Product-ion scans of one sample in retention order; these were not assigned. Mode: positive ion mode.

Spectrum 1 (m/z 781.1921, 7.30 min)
781.1909 1.000
357.0599 0.240
355.0599 0.228
299.0517 0.192
184.0508 0.179
356.0605 0.166
225.0269 0.115
167.0334 0.113
301.0463 0.113
223.0468 0.110
373.0903 0.096
361.0178 0.094
300.0508 0.091
284.9937 0.080
359.0185 0.080
358.0599 0.074
371.0913 0.073
343.0016 0.064
431.0801 0.059
360.0179 0.052
224.0494 0.046
342.0021 0.044

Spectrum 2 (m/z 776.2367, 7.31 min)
355.0604 1.000
356.0619 0.434
299.0496 0.423
223.0461 0.404
359.0193 0.380
284.9957 0.315
371.0915 0.280
281.0363 0.265
300.0508 0.164
372.0922 0.146
361.0155 0.136
373.0776 0.135
357.0547 0.133
360.0164 0.124
429.0855 0.121
184.0524 0.120
194.9837 0.099
415.0272 0.082
341.0040 0.077
225.0342 0.076
297.0702 0.076
301.0441 0.076

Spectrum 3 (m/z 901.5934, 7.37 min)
901.5905 1.000
645.3443 0.067
646.3560 0.035
659.3549 0.019
739.4397 0.018
538.4886 0.016
631.3308 0.015
731.4935 0.011
254.1405 0.010

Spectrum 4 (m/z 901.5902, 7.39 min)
901.5925 1.000
645.3486 0.072
659.3652 0.047
190.8794 0.022
646.3535 0.016
538.4918 0.015
739.4525 0.015
617.3256 0.015
661.3780 0.015
660.3698 0.014
587.5021 0.012
631.3201 0.012
145.0227 0.011
314.2675 0.011

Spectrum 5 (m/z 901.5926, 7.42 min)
901.5925 1.000
739.4461 0.040
645.3486 0.039

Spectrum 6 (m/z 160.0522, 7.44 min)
130.0382 1.000
132.0533 0.329
160.0523 0.304
115.0242 0.229
131.0423 0.176
143.0466 0.172
117.0289 0.140
120.0264 0.097
118.0344 0.061
133.0579 0.059
158.0353 0.059

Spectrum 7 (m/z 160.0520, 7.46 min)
130.0380 1.000
160.0505 0.384
132.0535 0.235
143.0470 0.221
115.0240 0.139
117.0271 0.088
120.0269 0.056
144.0525 0.051
158.0357 0.051

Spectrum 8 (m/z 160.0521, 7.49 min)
130.0379 1.000
143.0462 0.386
160.0527 0.302
115.0240 0.270
117.0283 0.179
132.0532 0.114
131.0421 0.102
142.0396 0.091
103.0243 0.061
118.0349 0.055
116.0275 0.053
106.0349 0.044
158.0363 0.042

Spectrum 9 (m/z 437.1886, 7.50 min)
437.1877 1.000
229.1387 0.141
434.2365 0.064
435.2678 0.059
183.1286 0.054

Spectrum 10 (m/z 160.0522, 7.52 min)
130.0380 1.000
160.0524 0.474
143.0465 0.343
132.0536 0.311
115.0269 0.281
117.0284 0.266
131.0445 0.181
144.0493 0.094
116.0242 0.062
105.0395 0.057
158.0341 0.053

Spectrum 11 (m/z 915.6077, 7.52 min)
915.6077 1.000
645.3483 0.060
673.3795 0.039
646.3480 0.027
674.3820 0.015
299.2433 0.014

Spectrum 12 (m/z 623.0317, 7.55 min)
540.0036 1.000
623.0323 0.792
477.9850 0.354
558.0143 0.306
475.9897 0.273
393.9628 0.251
455.9832 0.208
413.9718 0.171
415.9655 0.142
331.9427 0.124
351.9503 0.111
541.0071 0.096
289.9306 0.090
457.9780 0.075
269.9223 0.056
125.9628 0.048
329.9470 0.048
353.9446 0.047
373.9553 0.042
290.9138 0.042
352.9358 0.040

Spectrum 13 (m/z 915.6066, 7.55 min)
915.6077 1.000
645.3514 0.075
673.3796 0.024
646.3439 0.020
327.2777 0.017
328.2816 0.014
552.5065 0.013

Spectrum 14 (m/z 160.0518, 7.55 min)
130.0375 1.000
160.0531 0.266
132.0537 0.220
143.0466 0.213
115.0249 0.180
117.0290 0.161
131.0421 0.111
142.0380 0.102
118.0324 0.076
91.0217 0.051
102.0613 0.044

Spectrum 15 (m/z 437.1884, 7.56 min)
437.1870 1.000
229.1368 0.099
183.1281 0.075
267.0965 0.054
86.0647 0.049

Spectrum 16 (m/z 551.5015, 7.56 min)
551.5040 1.000
229.1380 0.964
211.1273 0.691
251.1068 0.612
135.0944 0.424

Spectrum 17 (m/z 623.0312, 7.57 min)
540.0038 1.000
623.0310 0.819
477.9853 0.406
558.0140 0.320
393.9635 0.246
475.9891 0.243
455.9830 0.195
413.9702 0.147
331.9439 0.146
415.9674 0.130
351.9501 0.095
289.9296 0.081
541.0049 0.077
269.9226 0.067
353.9457 0.063
457.9760 0.059
333.9404 0.056
395.9624 0.054
329.9499 0.054
125.9650 0.046
287.9347 0.046
290.9164 0.041

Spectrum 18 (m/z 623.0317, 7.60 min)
540.0045 1.000
623.0317 0.868
477.9846 0.386
558.0154 0.305
393.9625 0.244
475.9889 0.239
455.9828 0.205
331.9434 0.138
415.9674 0.135
413.9700 0.131
351.9511 0.101
541.0079 0.087
457.9780 0.064
289.9315 0.062
269.9225 0.050
373.9551 0.049
353.9482 0.047
333.9398 0.046
287.9351 0.046
311.9359 0.045
290.9162 0.042
395.9550 0.041

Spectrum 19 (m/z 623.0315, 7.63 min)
540.0034 1.000
623.0317 0.854
477.9850 0.395
558.0151 0.380
393.9625 0.248
475.9907 0.221
455.9829 0.206
413.9698 0.174
415.9664 0.141
351.9523 0.109
331.9452 0.107
541.0052 0.089
289.9309 0.076
125.9638 0.061
457.9787 0.061
290.9149 0.054
329.9468 0.052
478.9830 0.050
292.9096 0.046
371.9609 0.045
291.9266 0.044
309.9401 0.043

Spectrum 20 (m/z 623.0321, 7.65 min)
540.0039 1.000
623.0313 0.895
477.9856 0.438
558.0148 0.388
393.9630 0.252
475.9901 0.229
455.9819 0.213
413.9720 0.171
415.9663 0.138
331.9443 0.123
541.0057 0.092
351.9507 0.086
289.9307 0.071
269.9216 0.063
373.9579 0.060
457.9772 0.053
333.9422 0.051
290.9138 0.051
353.9465 0.051
287.9344 0.049
329.9499 0.045
478.9822 0.043

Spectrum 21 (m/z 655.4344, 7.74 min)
655.4329 1.000
460.2891 0.823
445.2664 0.286
461.2948 0.281
446.2690 0.088
417.2325 0.044
244.1131 0.039
283.2491 0.037

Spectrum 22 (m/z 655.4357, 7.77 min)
655.4340 1.000
460.2903 0.973
445.2659 0.302
461.2952 0.254
446.2711 0.097
462.2943 0.069
417.2409 0.056
244.1149 0.052
283.2496 0.043

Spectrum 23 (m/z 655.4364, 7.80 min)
460.2907 1.000
655.4335 0.941
461.2963 0.355
445.2655 0.342
244.1128 0.077
446.2674 0.066
462.2963 0.061
417.2388 0.053
447.2791 0.040

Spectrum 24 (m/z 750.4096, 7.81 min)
709.3806 1.000
711.3835 0.570
710.3855 0.466
712.3834 0.264

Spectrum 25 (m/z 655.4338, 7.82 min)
655.4316 1.000
460.2894 0.955
445.2676 0.289
461.2951 0.287
446.2719 0.146
244.1120 0.100
462.2943 0.090
443.2821 0.076
197.1077 0.061
283.2440 0.057
107.9342 0.054
297.2654 0.047
185.1459 0.046
418.2399 0.046
417.2292 0.044

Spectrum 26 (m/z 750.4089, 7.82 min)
709.3839 1.000
711.3840 0.612
710.3867 0.561
712.3836 0.179
709.3194 0.054

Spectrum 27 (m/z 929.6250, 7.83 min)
929.6226 1.000
645.3438 0.056
687.3879 0.024

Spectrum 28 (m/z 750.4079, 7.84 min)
709.3829 1.000
711.3801 0.636
710.3849 0.621
712.3846 0.322

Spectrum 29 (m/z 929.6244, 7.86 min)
929.6207 1.000
687.3865 0.048

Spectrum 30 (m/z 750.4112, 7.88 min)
709.3820 1.000
711.3824 0.610
710.3867 0.509
712.3840 0.202

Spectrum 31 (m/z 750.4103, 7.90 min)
709.3839 1.000
711.3805 0.555
710.3863 0.509
712.3849 0.240

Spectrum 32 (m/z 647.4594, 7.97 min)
647.4592 1.000
441.2838 0.197
347.1695 0.146
147.0910 0.113
608.4166 0.087
609.4224 0.070
645.5463 0.058
196.9768 0.045
591.4223 0.042
645.4895 0.042

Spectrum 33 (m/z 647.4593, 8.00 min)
647.4551 1.000
347.1707 0.252
441.2904 0.153
645.5541 0.091
147.0907 0.069
184.8728 0.063
319.1031 0.058
608.4175 0.053

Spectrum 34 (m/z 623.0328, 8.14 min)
540.0034 1.000
623.0327 0.809
477.9882 0.345
558.0150 0.283
393.9642 0.227
455.9828 0.223
475.9901 0.222
413.9685 0.162
351.9514 0.139
331.9448 0.138
415.9640 0.118
289.9307 0.110
541.0057 0.105
457.9792 0.070
290.9158 0.068
269.9214 0.064
559.0136 0.057
125.9635 0.047
391.9708 0.046
353.9442 0.044
291.9277 0.044
352.9334 0.043

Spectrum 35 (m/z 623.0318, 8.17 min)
623.0317 1.000
540.0035 0.987
477.9850 0.392
558.0126 0.321
475.9909 0.225
393.9624 0.220
455.9828 0.194
413.9716 0.144
415.9676 0.126
331.9461 0.111
541.0092 0.108
351.9529 0.096
289.9327 0.080
269.9210 0.065
559.0212 0.057
391.9703 0.050
373.9525 0.050
457.9766 0.048
125.9648 0.047
333.9379 0.046
290.9133 0.045

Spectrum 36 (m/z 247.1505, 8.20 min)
124.0593 1.000
148.0622 0.324
165.0909 0.126
107.0300 0.070
125.0621 0.064
83.0263 0.063

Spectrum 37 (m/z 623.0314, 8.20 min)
540.0024 1.000
623.0312 0.696
477.9847 0.409
558.0159 0.267
393.9634 0.246
475.9893 0.224
415.9674 0.187
455.9808 0.170
331.9438 0.155
413.9660 0.128
351.9524 0.084
541.0066 0.075
395.9637 0.069
269.9296 0.051
333.9408 0.050
329.9459 0.049
478.9815 0.048
352.9312 0.046
373.9551 0.044
125.9641 0.044
291.9256 0.043
311.9322 0.042

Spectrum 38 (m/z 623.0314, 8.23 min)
540.0031 1.000
623.0309 0.924
477.9842 0.353
558.0155 0.300
475.9887 0.280
393.9630 0.244
455.9830 0.196
413.9710 0.169
415.9642 0.141
331.9421 0.128
351.9487 0.120
541.0057 0.088
329.9484 0.071
289.9312 0.061
457.9770 0.060
353.9504 0.054
290.9152 0.047
287.9353 0.047
125.9636 0.046
269.9244 0.046
416.9526 0.044

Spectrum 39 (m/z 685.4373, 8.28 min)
685.4373 1.000

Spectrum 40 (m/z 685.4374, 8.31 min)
685.4371 1.000

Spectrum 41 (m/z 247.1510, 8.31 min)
124.0592 1.000
148.0625 0.309
107.0301 0.118
125.0619 0.089
165.0901 0.076

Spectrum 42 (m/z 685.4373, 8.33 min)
685.4371 1.000

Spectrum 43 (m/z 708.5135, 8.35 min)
495.2627 1.000
551.3282 0.937
607.3901 0.769
663.4535 0.650
552.3277 0.457
608.3938 0.404
664.4570 0.333
496.2672 0.313
439.1997 0.164
609.4019 0.107
497.2693 0.102
665.4584 0.089
553.3304 0.086
440.2013 0.061

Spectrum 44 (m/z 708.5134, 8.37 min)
495.2627 1.000
551.3273 0.942
607.3897 0.849
663.4552 0.583
608.3937 0.461
552.3317 0.457
664.4554 0.354
496.2677 0.308
439.1994 0.187
609.3984 0.148
553.3312 0.083
665.4601 0.073
226.9305 0.046
440.2037 0.044

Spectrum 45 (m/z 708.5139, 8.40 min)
495.2628 1.000
551.3273 0.954
607.3926 0.779
663.4542 0.516
552.3303 0.405
608.3968 0.300
664.4570 0.291
496.2678 0.264
439.1976 0.159
553.3339 0.105
609.3975 0.098
440.2043 0.067
497.2737 0.051
665.4553 0.045

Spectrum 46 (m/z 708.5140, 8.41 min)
495.2630 1.000
551.3266 0.913
607.3905 0.760
663.4513 0.405
552.3300 0.380
608.3953 0.379
496.2670 0.285
664.4604 0.267
439.1973 0.213
609.3961 0.097
440.2024 0.080
497.2684 0.078
553.3359 0.066
665.4661 0.062

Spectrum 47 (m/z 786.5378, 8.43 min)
124.0594 1.000
607.3910 0.494
551.3250 0.452
663.4557 0.346
495.2635 0.328
105.0394 0.324
122.0678 0.252
664.4610 0.170
608.3943 0.130
552.3297 0.130
125.0601 0.093
439.1958 0.075
496.2624 0.064
665.4683 0.058
609.3940 0.057

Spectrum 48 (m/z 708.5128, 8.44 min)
551.3268 1.000
495.2634 0.995
607.3894 0.739
663.4559 0.521
552.3295 0.352
496.2667 0.352
608.3898 0.328
664.4576 0.299
439.2010 0.178
609.3959 0.095
665.4598 0.080
553.3305 0.079
497.2696 0.067
440.2056 0.064

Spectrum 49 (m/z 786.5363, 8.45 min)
124.0592 1.000
551.3280 0.415
105.0394 0.370
495.2581 0.357
607.3884 0.335
122.0684 0.314
663.4532 0.293
608.3958 0.209
552.3289 0.176
664.4581 0.151
125.0614 0.126
496.2656 0.106
106.0416 0.058
553.3389 0.047
123.0668 0.043
439.1916 0.041

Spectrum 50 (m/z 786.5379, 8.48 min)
124.0592 1.000
607.3898 0.585
551.3258 0.504
122.0681 0.407
495.2619 0.375
663.4543 0.342
105.0391 0.302
664.4554 0.220
608.3937 0.218
552.3275 0.123
496.2632 0.095
125.0562 0.075
106.0424 0.069
553.3352 0.059
439.2061 0.057
123.0709 0.055
609.4038 0.044
665.4762 0.041

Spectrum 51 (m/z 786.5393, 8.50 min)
124.0591 1.000
551.3254 0.466
122.0688 0.426
105.0398 0.417
607.3931 0.399
495.2653 0.336
663.4552 0.287
608.3942 0.251
552.3269 0.147
664.4574 0.138
125.0605 0.120
496.2667 0.094
439.1974 0.077
609.3969 0.058
123.0705 0.057
665.4631 0.055
553.3324 0.041

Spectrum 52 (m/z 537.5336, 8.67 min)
282.2661 1.000
283.2685 0.219
299.2940 0.198
281.2812 0.153
256.2473 0.069
311.2822 0.061
284.2735 0.060
90.9435 0.051
300.2997 0.044

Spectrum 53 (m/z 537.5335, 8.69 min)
282.2662 1.000
283.2687 0.244
299.2942 0.149
158.9402 0.125
256.2465 0.121
281.2820 0.107
90.9438 0.071
311.2830 0.063
284.2755 0.047
300.2955 0.045

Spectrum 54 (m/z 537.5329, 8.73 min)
282.2667 1.000
283.2698 0.328
281.2806 0.236
90.9435 0.159
256.2487 0.158
226.9340 0.158
158.9417 0.146
299.2976 0.116
284.2817 0.099
300.2932 0.064
311.2845 0.048
175.0170 0.043
336.7899 0.042

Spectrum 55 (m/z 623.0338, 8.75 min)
540.0023 1.000
623.0310 0.954
477.9876 0.392
558.0131 0.241
475.9908 0.188
455.9811 0.186
413.9710 0.162
415.9693 0.161
541.0082 0.157
393.9609 0.128
331.9456 0.111
457.9804 0.106
289.9271 0.064
267.9310 0.061
373.9516 0.058
329.9456 0.054
351.9471 0.053
226.9330 0.053
216.9062 0.050
416.9569 0.049
309.9367 0.048
125.9645 0.043

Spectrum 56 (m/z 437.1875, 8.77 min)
437.1869 1.000
162.9748 0.122
184.8658 0.058
183.1264 0.056
90.9446 0.051
177.0287 0.046
237.0938 0.046
371.1518 0.039

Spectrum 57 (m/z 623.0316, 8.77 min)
540.0032 1.000
623.0321 0.833
477.9848 0.478
558.0145 0.354
475.9902 0.217
455.9813 0.213
393.9639 0.165
415.9687 0.156
541.0007 0.113
413.9644 0.110
331.9405 0.096
289.9318 0.082
478.9846 0.080
90.9446 0.075
351.9533 0.069
158.9407 0.066
457.9838 0.061
309.9401 0.056
125.9652 0.054
352.9348 0.053
204.9549 0.045

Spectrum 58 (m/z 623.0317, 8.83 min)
540.0024 1.000
623.0323 0.805
477.9872 0.378
558.0140 0.303
393.9633 0.254
455.9801 0.223
415.9680 0.183
475.9881 0.131
413.9654 0.109
331.9441 0.097
351.9526 0.087
158.9401 0.086
540.9985 0.080
289.9330 0.072
349.9534 0.068
456.9857 0.065
416.9502 0.062
395.9612 0.057
457.9794 0.057
559.0162 0.056
329.9436 0.053
176.9925 0.049

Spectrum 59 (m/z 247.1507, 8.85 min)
124.0592 1.000
148.0621 0.360
165.0908 0.110
83.0263 0.075
125.0625 0.074
107.0307 0.072
149.0602 0.044

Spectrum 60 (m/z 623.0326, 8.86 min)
540.0027 1.000
623.0305 0.925
477.9857 0.519
558.0148 0.402
455.9799 0.230
475.9918 0.214
158.9403 0.180
331.9425 0.175
413.9704 0.129
393.9640 0.128
541.0084 0.110
226.9342 0.101
351.9570 0.087
107.9392 0.086
415.9633 0.080
391.9661 0.069
291.9324 0.067
267.9303 0.064
311.9354 0.062
352.9255 0.062
289.9339 0.053
175.0113 0.053

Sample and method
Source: Staphylococcus sp.
MS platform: impact HD
This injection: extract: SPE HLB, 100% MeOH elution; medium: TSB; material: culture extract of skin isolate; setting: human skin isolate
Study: Human Skin Microbiome Isolates
Tags: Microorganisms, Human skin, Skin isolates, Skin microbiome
